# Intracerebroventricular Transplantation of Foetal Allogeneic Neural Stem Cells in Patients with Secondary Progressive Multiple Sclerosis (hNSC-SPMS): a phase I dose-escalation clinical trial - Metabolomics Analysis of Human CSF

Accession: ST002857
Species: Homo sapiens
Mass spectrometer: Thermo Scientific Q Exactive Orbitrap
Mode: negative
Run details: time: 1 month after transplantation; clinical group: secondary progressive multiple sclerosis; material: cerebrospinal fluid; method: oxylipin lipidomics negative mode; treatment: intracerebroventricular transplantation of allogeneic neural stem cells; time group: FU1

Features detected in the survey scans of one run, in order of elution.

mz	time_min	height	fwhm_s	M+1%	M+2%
115.9194	5.95	3.1e4	17	-	-
491.3593	5.96	6.2e4	6	-	-
767.5320	5.96	3.1e4	2	-	-
229.0728	5.96	2.4e4	5	-	-
257.1043	5.96	2.1e4	7	-	-
141.0296	5.97	2.3e4	11	-	-
497.0928	5.97	3.2e4	57	-	-
781.5476	5.98	4.9e4	2	-	-
795.5633	5.99	4.9e4	3	-	-
769.5475	5.99	3.7e4	2	-	-
473.3998	5.99	3.3e4	2	-	-
200.0460	6.00	2.6e4	10	-	-
196.0720	6.00	2.6e4	6	-	-
191.0568	6.00	2.3e4	9	-	-
226.0984	6.00	2.1e4	6	-	-
267.1353	6.01	2.4e4	11	-	-
153.0295	6.01	2.3e4	5	-	-
148.0585	6.03	2.0e4	6	-	-
159.0191	6.04	2.7e4	28	-	-
226.1194	6.04	2.4e4	3	-	-
184.0873	6.04	2.3e4	7	-	-
151.0613	6.04	3.3e4	52	-	-
294.1461	6.04	3.0e4	61	-	-
212.1035	6.04	2.5e4	7	-	-
224.1036	6.04	2.4e4	20	-	-
263.1402	6.04	2.3e4	2	-	-
132.0321	6.04	2.3e4	2	-	-
166.0693	6.04	2.2e4	5	-	-
283.0858	6.05	2.1e4	3	-	-
127.0389	6.06	2.7e4	3	-	-
591.4630	6.06	2.1e4	2	-	-
214.0617	6.07	2.5e4	4	-	-
659.1573	6.07	2.3e4	2	-	-
192.0846	6.07	2.2e4	5	-	-
235.1449	6.08	2.7e4	5	-	-
120.0271	6.08	2.6e4	10	-	-
113.0231	6.08	2.2e4	8	-	-
618.4774	6.08	6.1e4	4	46	-
223.1197	6.08	3.4e4	56	-	-
115.0136	6.08	2.9e4	11	-	-
256.1301	6.08	2.4e4	10	-	-
176.0710	6.09	2.4e4	5	-	-
388.0975	6.09	2.1e4	3	-	-
287.1515	6.09	2.1e4	3	-	-
229.0729	6.10	2.2e4	4	-	-
222.0780	6.10	2.2e4	7	-	-
258.1247	6.10	2.1e4	3	-	-
196.0510	6.11	2.4e4	7	-	-
202.0729	6.12	2.5e4	9	-	-
231.1134	6.12	2.4e4	2	-	-
128.0116	6.12	2.1e4	6	-	-
114.0741	6.13	2.4e4	3	-	-
228.0775	6.14	2.7e4	16	-	-
163.0696	6.14	2.5e4	11	-	-
186.0413	6.14	2.4e4	4	-	-
148.0585	6.14	2.3e4	14	-	-
190.0866	6.15	2.1e4	3	-	-
117.0081	6.15	2.4e4	8	-	-
209.0827	6.16	2.3e4	13	-	-
208.0973	6.16	2.4e4	21	-	-
166.0693	6.17	2.2e4	3	-	-
233.1292	6.18	2.5e4	15	-	-
252.1352	6.18	2.1e4	4	-	-
223.3753	6.18	2.8e4	2	-	-
165.2611	6.18	2.3e4	2	-	-
198.0415	6.19	2.5e4	31	-	-
160.0617	6.19	2.3e4	4	-	-
196.0510	6.19	2.1e4	2	-	-
119.0431	6.20	2.5e4	5	-	-
263.1403	6.20	2.1e4	4	-	-
219.0772	6.20	2.7e4	13	-	-
170.1177	6.20	2.7e4	31	-	-
196.0720	6.20	2.6e4	26	-	-
231.1135	6.20	2.4e4	7	-	-
278.1511	6.20	2.2e4	6	-	-
258.1354	6.21	2.5e4	2	-	-
225.1604	6.21	2.5e4	11	-	-
193.0724	6.21	2.3e4	3	-	-
266.1511	6.21	2.2e4	4	-	-
258.1248	6.21	2.1e4	6	-	-
193.0515	6.22	2.3e4	3	-	-
746.1379	6.22	2.3e4	3	-	-
271.1202	6.22	2.1e4	3	-	-
215.0822	6.22	2.1e4	7	-	-
174.0412	6.23	2.9e4	36	-	-
168.0433	6.23	2.1e4	3	-	-
202.1079	6.25	2.6e4	26	-	-
127.0389	6.25	2.2e4	5	-	-
122.0109	6.26	2.6e4	6	-	-
163.0697	6.27	2.7e4	3	-	-
161.0539	6.27	2.2e4	3	-	-
134.0110	6.27	2.6e4	21	-	-
144.0655	6.29	2.9e4	28	-	-
209.0827	6.29	2.6e4	4	-	-
117.0081	6.30	2.6e4	7	-	-
186.0414	6.30	2.3e4	10	-	-
128.0117	6.30	2.3e4	6	-	-
159.0407	6.31	2.7e4	5	-	-
213.1240	6.31	2.7e4	22	-	-
267.1353	6.31	2.3e4	10	-	-
447.0642	6.31	2.2e4	8	-	-
233.1292	6.31	2.1e4	4	-	-
278.1512	6.32	2.5e4	4	-	-
201.1028	6.32	2.4e4	5	-	-
172.0382	6.32	2.4e4	21	-	-
215.0570	6.33	2.2e4	4	-	-
202.0729	6.34	2.7e4	14	-	-
215.0823	6.34	2.3e4	6	-	-
127.0390	6.34	2.3e4	5	-	-
196.0510	6.34	2.2e4	8	-	-
226.0982	6.34	2.8e4	43	-	-
226.1194	6.34	2.6e4	15	-	-
145.0586	6.34	2.4e4	12	-	-
190.0865	6.34	2.3e4	7	-	-
258.1356	6.35	2.3e4	9	-	-
126.0185	6.36	2.4e4	12	-	-
214.1084	6.36	2.4e4	9	-	-
212.1035	6.36	2.3e4	3	-	-
248.1040	6.36	2.3e4	23	-	-
672.1006	6.36	2.3e4	5	-	-
263.1403	6.36	2.1e4	3	-	-
112.0754	6.37	2.3e4	6	-	-
287.1515	6.37	2.1e4	7	-	-
253.1195	6.38	2.9e4	8	-	-
162.0189	6.38	2.0e4	5	-	-
267.1353	6.38	2.3e4	2	-	-
271.1203	6.40	2.3e4	4	-	-
224.1035	6.40	2.3e4	5	-	-
511.2337	6.40	2.5e4	26	-	-
132.0321	6.40	2.1e4	2	-	-
191.0567	6.42	2.3e4	3	-	-
144.0655	6.44	2.9e4	15	-	-
134.0110	6.44	2.6e4	13	-	-
463.2340	6.44	2.0e4	3	-	-
115.0136	6.45	2.9e4	22	-	-
215.0569	6.45	2.1e4	2	-	-
219.0771	6.45	2.8e4	13	-	-
215.0822	6.45	2.7e4	28	-	-
231.1135	6.46	2.7e4	18	-	-
229.0728	6.46	2.6e4	21	-	-
222.0781	6.46	2.5e4	31	-	-
191.0568	6.46	2.5e4	21	-	-
174.1028	6.46	2.2e4	6	-	-
108.0078	6.47	2.3e4	10	-	-
242.0935	6.47	2.2e4	3	-	-
215.0093	6.47	2.0e4	5	-	-
211.0729	6.48	2.7e4	43	-	-
126.0185	6.49	2.1e4	3	-	-
162.0188	6.49	2.4e4	3	-	-
208.0974	6.50	3.0e4	38	-	-
172.0382	6.50	2.5e4	20	-	-
278.1511	6.50	2.1e4	3	-	-
233.1292	6.51	2.7e4	25	-	-
205.0613	6.51	2.4e4	39	-	-
211.0983	6.51	2.3e4	3	-	-
287.1515	6.52	2.2e4	3	-	-
213.1239	6.53	2.2e4	7	-	-
256.1302	6.54	2.5e4	5	-	-
136.0757	6.55	2.4e4	3	-	-
148.0585	6.56	2.7e4	15	-	-
224.1035	6.56	2.3e4	2	-	-
258.1248	6.56	2.6e4	19	-	-
511.1158	6.56	2.3e4	5	-	-
159.0191	6.57	2.8e4	13	-	-
228.0775	6.58	2.8e4	33	-	-
226.1193	6.58	2.5e4	25	-	-
229.0728	6.58	2.4e4	14	-	-
156.0194	6.58	2.8e4	36	-	-
145.0586	6.58	2.6e4	9	-	-
193.0514	6.58	2.6e4	5	-	-
202.0729	6.58	2.5e4	7	-	-
117.0081	6.58	2.4e4	2	-	-
196.0720	6.58	2.4e4	3	-	-
166.0693	6.58	2.2e4	8	-	-
225.0885	6.58	2.2e4	8	-	-
220.0723	6.58	2.2e4	6	-	-
132.0321	6.59	2.6e4	7	-	-
122.0110	6.59	2.6e4	27	-	-
242.0555	6.59	2.5e4	5	-	-
242.0935	6.60	2.5e4	3	-	-
129.0320	6.60	7.8e4	47	-	-
209.0827	6.60	2.9e4	25	-	-
196.0510	6.60	2.5e4	3	-	-
201.1027	6.61	2.3e4	11	-	-
278.1510	6.61	2.1e4	4	-	-
267.1353	6.61	2.6e4	5	-	-
210.0662	6.63	2.9e4	41	-	-
134.0110	6.63	2.8e4	18	-	-
223.0731	6.63	2.5e4	6	-	-
108.0077	6.63	2.5e4	4	-	-
119.0432	6.64	2.6e4	19	-	-
128.0116	6.64	2.5e4	17	-	-
190.0866	6.64	2.4e4	3	-	-
248.1041	6.64	2.1e4	4	-	-
145.0585	6.65	2.5e4	3	-	-
196.0720	6.65	2.3e4	7	-	-
120.0079	6.65	2.1e4	5	-	-
168.0433	6.65	2.3e4	2	-	-
231.1135	6.65	2.3e4	16	-	-
213.1240	6.65	2.1e4	4	-	-
